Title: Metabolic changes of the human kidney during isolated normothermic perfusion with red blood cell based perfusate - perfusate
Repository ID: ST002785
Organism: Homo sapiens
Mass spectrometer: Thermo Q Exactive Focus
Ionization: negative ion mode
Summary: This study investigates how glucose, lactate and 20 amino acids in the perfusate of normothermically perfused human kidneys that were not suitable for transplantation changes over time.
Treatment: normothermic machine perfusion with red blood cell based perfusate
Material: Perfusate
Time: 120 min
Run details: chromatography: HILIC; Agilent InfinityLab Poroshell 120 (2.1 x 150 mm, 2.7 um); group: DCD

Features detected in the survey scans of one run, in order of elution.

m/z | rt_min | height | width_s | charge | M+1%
125.900 | 18.44 | 3.2e4 | 3 | - | -
78.958 | 18.46 | 1.1e5 | 38 | - | -
360.958 | 18.49 | 8.0e4 | 262 | - | -
174.899 | 18.49 | 3.3e4 | 6 | - | -
420.925 | 18.52 | 3.4e4 | 36 | - | -
173.072 | 18.53 | 6.2e4 | 436 | - | -
78.959 | 18.53 | 7.5e4 | 29 | - | -
122.025 | 18.55 | 3.1e4 | 12 | - | -
334.848 | 18.56 | 2.0e5 | 68 | - | -
229.002 | 18.56 | 7.7e4 | 299 | - | -
76.970 | 18.56 | 7.0e4 | 3 | - | -
368.944 | 18.57 | 7.2e4 | 59 | - | -
193.911 | 18.59 | 3.6e4 | 8 | - | -
76.970 | 18.61 | 7.3e4 | 3 | - | -
125.900 | 18.62 | 3.6e4 | 6 | - | -
76.970 | 18.63 | 7.1e4 | 2 | - | -
96.977 | 18.64 | 1.1e5 | 146 | - | -
156.012 | 18.64 | 5.9e4 | 435 | - | -
175.020 | 18.64 | 7.6e4 | 3 | - | -
324.937 | 18.64 | 6.8e4 | 61 | - | -
342.947 | 18.64 | 4.6e4 | 139 | - | -
278.930 | 18.65 | 3.1e4 | 25 | - | -
228.009 | 18.66 | 3.1e4 | 15 | - | -
140.986 | 18.70 | 1.0e5 | 282 | - | -
174.894 | 18.70 | 7.9e4 | 12 | - | -
180.900 | 18.72 | 9.1e4 | 316 | - | -
76.970 | 18.72 | 8.6e4 | 8 | - | -
125.900 | 18.72 | 3.9e4 | 4 | - | -
384.904 | 18.72 | 3.2e4 | 35 | - | -
167.983 | 18.73 | 2.1e5 | 362 | - | -
335.848 | 18.73 | 4.0e4 | 51 | - | -
228.004 | 18.74 | 1.0e5 | 273 | - | -
235.923 | 18.75 | 1.2e5 | 45 | - | -
412.826 | 18.75 | 4.6e4 | 28 | - | -
298.895 | 18.76 | 4.3e4 | 34 | - | -
236.920 | 18.77 | 9.0e4 | 51 | - | -
266.909 | 18.77 | 3.0e4 | 34 | - | -
372.971 | 18.78 | 3.2e4 | 28 | - | -
79.956 | 18.78 | 3.1e4 | 7 | - | -
294.993 | 18.79 | 9.7e4 | 46 | - | -
